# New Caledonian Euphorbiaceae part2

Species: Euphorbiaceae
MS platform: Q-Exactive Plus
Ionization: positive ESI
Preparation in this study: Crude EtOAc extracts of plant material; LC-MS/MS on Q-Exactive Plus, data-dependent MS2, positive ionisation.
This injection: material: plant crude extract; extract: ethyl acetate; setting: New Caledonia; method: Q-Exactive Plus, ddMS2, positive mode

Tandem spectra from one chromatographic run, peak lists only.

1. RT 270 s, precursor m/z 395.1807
98.0968 999
99.1000 37
182.1537 164
311.1169 487
312.1198 57
395.1810 143

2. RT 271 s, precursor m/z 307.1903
55.0548 131
57.0342 233
67.0548 200
69.0704 56
79.0548 180
81.0704 340
83.0496 829
83.0858 116
91.0544 157
93.0702 210
95.0493 51
95.0858 145
97.1014 53
105.0702 123
107.0493 151
107.0857 166
109.0649 137
109.1014 107
111.0443 999
111.0806 60
117.0698 47
119.0856 163
121.1013 54
131.0856 135
133.1009 187
135.0806 191
135.1167 99
145.1009 128
147.0804 163
147.1167 62
159.0804 62
161.0960 145
163.1117 52
177.1270 52
261.1841 57
289.1790 51

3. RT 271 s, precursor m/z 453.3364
81.0704 324
83.0496 173
93.0703 203
95.0859 541
105.0702 281
107.0858 542
109.1015 398
119.0857 641
121.1014 486
123.1170 204
131.0855 155
133.1012 523
135.1169 282
145.1012 400
147.1168 276
149.1324 188
159.1168 478
161.1325 297
163.1481 187
173.1324 314
175.1482 360
177.1638 205
187.1480 575
189.1638 894
191.1430 144
191.1793 183
199.1478 157
201.1637 999
202.1673 130
203.1793 234
213.1638 352
215.1794 355
217.1587 152
219.1743 249
243.2101 114
407.3308 205

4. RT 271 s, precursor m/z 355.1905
131.0493 22
133.0648 22
135.0806 24
136.0520 74
137.0597 61
145.0648 26
147.0804 73
150.0675 33
151.0753 999
152.0787 45
163.0753 121
165.0910 169
176.0831 26
177.0909 207
189.0911 38
191.1065 69
203.1066 33
217.1221 24
309.1477 23
340.1667 278
341.1702 41

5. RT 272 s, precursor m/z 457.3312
55.0550 39
57.0706 93
67.0549 105
69.0705 117
81.0704 711
83.0860 79
85.0653 37
93.0704 44
95.0859 971
96.0892 44
97.1015 45
107.0858 68
109.1015 403
119.0858 40
121.1014 75
123.1170 432
133.1010 35
135.1169 63
137.1325 999
138.1358 70
145.1012 46
149.1324 60
157.1008 41
171.1169 84
173.1328 48
179.1792 48
183.1170 42
185.1324 48
197.1322 57
199.1116 35
199.1478 43
201.1267 56
213.1275 104
215.1430 101
225.1636 62
243.1731 38

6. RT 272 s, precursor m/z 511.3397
64.0154 14
64.0190 67
467.3493 372
467.4154 12
468.3543 83
511.3393 999

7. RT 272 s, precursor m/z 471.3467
64.0957 460
81.0703 233
93.0703 250
95.0860 539
105.0704 233
107.0858 514
109.1013 450
119.0857 563
121.1013 506
123.1169 135
125.0960 129
131.0857 195
133.1014 466
135.1169 287
145.1013 330
147.1167 515
149.1325 387
157.1010 75
159.1168 469
161.1326 325
163.1481 242
173.1325 349
175.1478 519
177.1638 281
185.1337 103
187.1480 589
189.1638 647
191.1794 156
199.1479 176
201.1637 999
203.1798 329
205.1586 157
213.1637 194
215.1792 190
217.1588 114
219.1748 165

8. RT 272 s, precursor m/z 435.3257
69.0704 155
81.0704 373
83.0860 144
93.0702 258
95.0858 632
105.0701 287
107.0858 690
109.1014 559
119.0856 762
121.1013 465
123.1166 148
131.0857 192
133.1012 482
135.1168 271
145.1011 502
147.1167 322
149.1323 234
157.1009 229
159.1167 735
161.1324 302
163.1481 160
171.1167 283
173.1324 497
175.1480 654
177.1633 165
185.1323 220
187.1480 513
189.1636 592
199.1480 526
201.1636 999
203.1797 193
213.1636 711
215.1791 347
227.1789 185
389.3203 539
435.3257 427

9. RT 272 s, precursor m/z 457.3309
55.0550 53
57.0707 98
67.0549 109
69.0705 118
81.0705 736
82.0738 66
83.0861 88
85.0654 39
93.0705 42
95.0860 999
96.0893 105
97.1018 54
107.0859 66
109.1015 399
110.1048 43
121.1015 72
123.1171 445
124.1205 52
133.1012 35
135.1169 60
137.1326 927
138.1360 142
145.1012 49
149.1328 58
157.1012 50
159.1173 36
171.1169 87
173.1324 41
179.1791 42
183.1172 40
185.1325 40
197.1329 49
201.1279 41
213.1278 98
215.1430 87
225.1638 58

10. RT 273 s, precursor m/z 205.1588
57.0705 55
67.0547 102
69.0705 131
79.0548 46
81.0704 588
83.0497 263
83.0861 51
91.0546 62
93.0704 126
95.0860 403
105.0703 438
107.0859 231
109.1014 120
113.9638 103
117.0701 55
119.0858 330
121.1015 258
123.1170 873
124.1203 57
131.0858 352
133.1013 230
135.1171 87
145.1013 835
146.1048 52
147.1168 197
149.1329 77
159.1170 170
161.1323 81
163.1117 50
173.1326 349
175.1483 999
176.1513 97
177.1641 146
187.1481 563
188.1510 65
205.1589 665

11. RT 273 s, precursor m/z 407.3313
81.0705 271
93.0704 202
95.0860 470
105.0703 247
107.0859 446
109.1015 390
119.0858 340
121.1014 417
123.1171 226
125.0963 130
131.0856 137
133.1013 307
135.1169 212
143.0855 112
145.1013 373
147.1169 202
149.1326 234
159.1169 241
161.1327 141
163.1481 203
171.1171 122
173.1325 398
175.1481 250
177.1638 128
185.1326 144
187.1483 999
189.1640 220
199.1483 197
201.1639 274
213.1638 473
215.1796 330
227.1797 108
241.1952 176
255.2105 164
267.2105 150
407.3310 215

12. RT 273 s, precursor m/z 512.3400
95.0859 12
124.0554 6
147.8371 7
439.8357 7
467.3495 187
468.3539 139
469.3597 25
512.3431 999

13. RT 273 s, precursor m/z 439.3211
69.0705 379
81.0704 627
83.0861 302
85.0653 245
93.0704 244
95.0859 999
97.1015 250
107.0860 463
109.1014 839
119.0859 368
121.1015 523
123.1169 526
133.1012 504
135.1168 384
137.1324 421
145.1014 309
147.1170 592
149.1324 387
157.1013 258
159.1169 357
161.1325 351
171.1169 374
173.1320 252
185.1318 398
187.1480 223
189.1273 538
189.1640 227
191.1794 510
199.1121 226
201.1631 234
203.1431 548
203.1797 302
213.1277 359
213.1638 195
375.3061 237
393.3138 395

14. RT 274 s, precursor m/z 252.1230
69.0703 27
81.0703 31
95.0861 51
140.0343 353
168.0292 156
182.0812 893
183.0843 60
210.0761 999
211.0797 83
252.1233 20

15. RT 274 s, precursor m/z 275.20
55.0549 194
67.0548 243
69.0704 157
71.0497 80
79.0546 170
81.0704 357
83.0497 49
83.0857 151
91.0546 395
93.0703 275
95.0858 256
97.0649 70
105.0702 715
107.0858 306
109.0649 86
109.1013 173
117.0701 129
119.0856 711
121.0650 83
121.1013 238
131.0851 251
133.1012 999
135.1170 82
143.0851 85
145.1011 267
147.1167 718
149.0961 126
157.1013 47
159.1166 254
161.1323 170
163.1118 84
171.1170 48
173.1326 143
229.1950 131
257.1892 147
275.2004 837

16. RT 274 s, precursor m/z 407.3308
69.0705 112
81.0703 349
93.0702 235
95.0859 673
105.0701 319
107.0858 590
109.1014 491
119.0857 538
121.1013 529
123.1169 272
131.0855 178
133.1012 463
135.1168 279
143.0857 132
145.1011 409
147.1167 265
149.1322 238
159.1167 283
161.1324 222
163.1481 213
173.1325 372
175.1480 284
177.1638 145
185.1321 177
187.1480 999
188.1514 242
189.1637 283
199.1482 195
201.1638 289
213.1636 344
215.1794 287
217.1956 129
227.1790 120
241.1942 136
255.2103 161
407.3290 111

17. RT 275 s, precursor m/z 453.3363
81.0704 376
83.0496 260
93.0703 299
95.0859 819
105.0700 362
107.0858 781
109.1014 612
119.0857 840
121.1013 683
123.1172 284
131.0856 216
133.1010 635
135.1171 377
145.1010 636
147.1166 307
149.1328 274
159.1166 699
161.1322 379
163.1485 204
173.1327 420
175.1482 508
177.1638 244
187.1480 698
189.1639 887
191.1422 155
191.1790 272
199.1479 175
201.1638 999
203.1795 318
205.1587 301
213.1642 368
215.1788 535
219.1745 286
241.1957 150
243.2100 149
407.3313 251

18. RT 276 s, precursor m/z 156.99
53.9398 22
72.9375 22
74.9380 267
78.9975 190
92.9484 86
97.0079 314
102.0916 27
106.9921 994
110.0714 21
115.9642 905
125.0025 999
126.9553 29
133.9745 147

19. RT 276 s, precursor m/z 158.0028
55.9351 158
72.9376 27
74.9380 79
76.9334 57
78.9975 191
88.9688 30
90.9480 42
97.0079 295
102.0916 41
106.9922 999
107.9506 33
114.9716 22
115.9642 214
117.9596 163
125.0026 931
125.9612 22
128.9507 235
130.0078 22
133.9746 34
135.9453 114
135.9698 26
146.9611 53
153.9556 35
158.0028 23

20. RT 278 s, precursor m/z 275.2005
55.0549 193
67.0548 263
69.0704 227
79.0547 180
81.0703 350
83.0858 171
91.0545 408
93.0702 315
95.0858 377
105.0700 794
107.0857 310
109.0649 105
109.1014 225
111.0805 109
117.0699 107
119.0856 820
121.1012 236
123.0805 79
131.0854 237
133.1011 999
135.0804 130
135.1165 141
145.1010 311
147.1166 814
149.0956 116
157.1012 134
159.1165 390
161.1322 191
171.1163 88
173.1323 206
183.1165 77
191.1426 363
199.1478 87
239.1783 107
257.1897 137
275.2002 874

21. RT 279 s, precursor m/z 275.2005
55.0550 248
67.0547 325
69.0704 335
79.0546 263
81.0703 494
83.0860 169
91.0545 529
93.0702 451
95.0858 388
105.0701 774
106.0735 128
107.0856 353
109.1013 239
111.0805 127
117.0699 128
119.0856 877
120.0890 126
121.1014 316
131.0856 269
133.1010 999
134.1045 155
135.0805 179
135.1168 180
145.1011 319
147.1167 732
148.1201 173
149.0958 194
157.1007 135
159.1166 311
160.1203 110
161.1324 210
171.1168 102
173.1318 178
191.1428 281
257.1896 144
275.1996 636

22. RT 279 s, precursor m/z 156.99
72.9376 20
74.9380 236
78.9975 167
92.9484 78
97.0079 296
102.0916 26
106.9921 908
110.0714 21
115.9642 826
125.0025 999
126.9553 26
130.0079 22
133.9746 149
148.0182 22

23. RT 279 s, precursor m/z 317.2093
60.0448 22
69.0706 22
81.0702 15
84.9600 12
93.0700 15
95.0856 17
107.0858 23
109.1015 25
119.0855 12
121.1012 27
151.0746 13
171.1170 13
187.1484 11
205.1581 28
271.2042 14
317.2081 999

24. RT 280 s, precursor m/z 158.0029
55.9351 164
72.9376 25
74.9380 97
76.9335 55
78.9975 184
88.9689 27
90.9480 40
92.9484 22
97.0079 284
102.0917 39
106.9922 999
107.9507 34
114.9717 23
115.9642 234
117.9351 21
117.9596 175
125.0025 931
128.9507 211
133.9746 32
135.9453 103
135.9699 26
146.9612 57
153.9557 24
158.0029 21

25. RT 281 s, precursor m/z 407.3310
69.0704 121
81.0703 199
93.0703 176
95.0859 550
105.0702 159
107.0858 506
109.1015 270
119.0856 463
121.1013 567
123.1169 132
131.0856 193
133.1011 285
135.1169 273
145.1012 488
147.1166 316
149.1324 235
159.1168 346
161.1323 216
163.1116 245
163.1480 145
171.1169 130
173.1323 394
175.1481 492
177.1636 684
185.1324 139
187.1480 999
188.1518 110
189.1638 229
191.1798 101
199.1480 166
201.1637 968
202.1674 88
205.1586 733
213.1636 132
227.1795 88
407.3317 184

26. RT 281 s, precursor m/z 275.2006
55.0549 182
67.0549 246
69.0705 277
71.0495 89
79.0550 177
81.0704 360
83.0860 132
91.0546 460
93.0703 295
95.0859 358
97.1015 83
105.0702 787
107.0859 312
109.1013 192
117.0699 124
119.0857 819
121.1014 301
131.0857 292
133.1012 999
135.0804 184
135.1169 130
143.0858 87
145.1011 338
147.1169 671
149.0959 160
157.1010 180
159.1168 365
161.1324 184
171.1167 97
173.1324 308
175.1114 88
177.1271 83
183.1165 89
199.1479 94
257.1909 133
275.2006 739

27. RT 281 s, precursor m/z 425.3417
64.0547 124
69.0704 121
81.0704 268
83.0860 113
93.0703 205
95.0859 534
99.0808 99
105.0701 272
107.0858 440
109.1014 332
119.0856 512
121.1013 510
123.1169 155
131.0856 261
133.1012 453
135.1169 334
145.1012 330
147.1168 999
149.1324 257
159.1167 331
161.1324 257
163.1480 238
171.1164 95
173.1325 261
175.1481 299
177.1637 316
185.1325 150
187.1479 603
189.1637 312
199.1481 141
201.1637 677
203.1797 114
205.1586 445
213.1641 97
227.1793 94
407.3321 120

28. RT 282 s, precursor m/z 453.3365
63.9786 97
81.0704 144
93.0703 102
95.0859 325
99.0808 167
105.0702 165
107.0859 344
109.1015 191
119.0857 372
121.1013 317
123.1169 101
131.0857 235
133.1013 316
135.1169 219
145.1012 485
147.1168 400
149.1326 111
159.1169 453
161.1324 198
163.1480 102
171.1166 96
173.1326 223
175.1481 276
177.1638 249
185.1323 108
187.1481 568
189.1638 819
190.1673 93
199.1482 192
201.1638 999
202.1674 99
203.1795 149
205.1588 449
213.1638 154
215.1794 150
407.3321 125

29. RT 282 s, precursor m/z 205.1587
55.0548 60
57.0707 76
69.0705 204
81.0704 160
83.0860 133
84.9601 57
93.0703 165
95.0859 370
105.0704 166
107.0859 684
109.1013 166
113.9639 164
117.0701 68
119.0857 370
121.1014 654
131.0858 189
133.1013 324
135.0805 56
135.1169 203
145.1013 709
146.1045 56
147.1169 136
149.0966 85
149.1323 127
158.1091 71
159.1169 218
161.1325 99
163.1117 356
163.1482 88
172.1251 54
175.1482 999
176.1514 108
177.1638 340
187.1481 609
188.1510 82
205.1588 700

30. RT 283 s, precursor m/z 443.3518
69.0704 208
81.0704 509
83.0858 197
93.0703 332
95.0859 999
105.0702 401
107.0857 768
109.1016 588
119.0857 821
121.1013 684
123.1168 462
131.0856 289
133.1014 851
134.1095 507
135.1166 353
137.1330 538
142.9390 265
145.1012 362
146.1084 266
147.1168 923
149.1331 295
157.1017 112
159.1167 425
161.1326 343
163.1484 258
173.1323 368
175.1473 382
177.1640 299
185.1329 208
187.1476 685
189.1633 274
191.1793 108
199.1480 340
201.1636 676
205.1586 320
219.1741 108

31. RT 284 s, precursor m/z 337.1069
103.0545 37
131.0492 999
132.0524 59
135.0440 510
136.0473 26
147.0439 64
149.0596 39
159.0441 20
161.0596 819
162.0628 53
163.0388 52
173.0599 27
175.0390 45
176.0467 100
177.0545 102
189.0546 22
203.0853 39
231.0803 90
259.0750 57
261.0907 401
262.0942 43
279.1011 23
289.0856 377
290.0887 50
319.0961 158
337.1069 128

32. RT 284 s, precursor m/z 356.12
131.0492 171
132.0524 27
135.0440 999
136.0473 147
161.0596 97
173.0596 22
231.0802 28
261.0908 60
289.0855 42

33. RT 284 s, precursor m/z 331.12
134.0364 22
177.0546 194
181.0494 999
182.0527 60
243.1013 305
244.1042 25
271.0964 100
285.8529 22
299.0901 32

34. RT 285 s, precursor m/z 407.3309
55.0548 89
69.0704 123
81.0703 203
83.0860 134
93.0702 161
95.0859 525
105.0700 210
107.0857 512
109.1014 310
119.0855 444
121.1013 473
123.1170 140
131.0855 199
133.1013 285
135.1168 247
145.1010 443
147.1167 271
149.1324 237
159.1167 324
161.1323 184
163.1115 217
163.1477 205
171.1167 108
173.1323 360
175.1481 383
177.1636 645
185.1328 159
187.1479 999
188.1517 88
189.1638 214
199.1486 119
201.1635 780
202.1671 87
205.1586 697
227.1787 105
407.3314 214

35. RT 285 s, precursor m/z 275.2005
55.0549 162
67.0548 275
69.0705 185
79.0547 196
81.0704 374
83.0859 109
91.0545 444
93.0703 326
95.0859 311
97.0649 52
105.0701 807
107.0497 123
107.0857 307
109.0651 91
109.1014 166
117.0702 97
119.0856 762
121.1015 192
131.0856 236
133.1011 999
135.0806 117
135.1170 159
137.0963 52
145.1010 293
147.1166 584
149.0963 127
149.1321 48
157.1017 50
159.1165 253
161.1325 195
163.1113 54
171.1170 124
173.1324 112
175.1479 49
257.1902 104
275.1998 829

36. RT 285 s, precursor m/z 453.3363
64.0548 322
81.0703 176
93.0700 164
95.0859 387
99.0808 95
105.0700 234
107.0858 421
109.1014 243
119.0856 472
121.1015 356
123.1169 146
131.0854 196
133.1012 377
135.1167 295
145.1012 470
147.1166 421
149.1320 200
157.1014 101
159.1167 426
161.1329 187
163.1484 127
171.1170 113
173.1324 274
175.1480 317
177.1639 234
185.1327 115
187.1479 458
189.1638 709
191.1794 110
199.1476 176
201.1635 999
203.1794 236
205.1588 464
213.1636 182
215.1794 208
407.3295 112

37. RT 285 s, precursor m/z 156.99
63.0028 20
72.9377 23
74.9381 276
78.9975 172
92.9485 90
97.0079 305
102.0917 27
106.9922 929
110.0715 25
113.9639 20
115.9642 955
125.0026 999
126.9554 24
130.0078 23
133.9746 164
148.0183 22

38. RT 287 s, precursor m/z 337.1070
64.0144 289
64.0182 97
71.0496 38
129.0698 34
131.0492 601
132.0536 38
135.0440 999
136.0476 48
149.0603 40
157.0647 99
161.0596 499
173.0597 109
177.0548 54
178.9457 33
185.0601 236
187.0753 115
197.0598 39
203.0863 41
209.0587 32
215.0704 112
231.0805 212
237.0546 134
247.0749 42
249.0912 45
259.0746 119
261.0905 546
266.0573 106
267.0654 301
277.0861 126
279.0648 92
289.0855 639
290.0903 119
304.0715 39
307.0965 43
319.0974 167
337.1058 108

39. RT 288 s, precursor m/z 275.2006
55.0550 194
67.0548 206
69.0704 176
71.0497 77
79.0548 181
81.0704 355
83.0861 119
91.0547 441
93.0703 270
95.0859 276
97.0652 76
105.0702 711
107.0858 260
109.0653 75
109.1015 192
117.0700 108
119.0857 717
121.1013 198
131.0856 287
133.1012 999
134.1043 66
135.0807 114
135.1167 93
145.1011 291
147.1168 546
149.0961 120
157.1007 102
159.1169 227
161.1323 176
163.1121 83
171.1164 84
173.1325 225
183.1170 87
199.1480 71
257.1898 100
275.2005 614

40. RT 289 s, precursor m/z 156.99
74.9381 298
78.9975 167
92.9485 84
97.0080 286
102.0917 29
106.9922 903
110.0715 22
115.9643 999
125.0026 962
126.9555 21
133.9747 171
142.0777 25
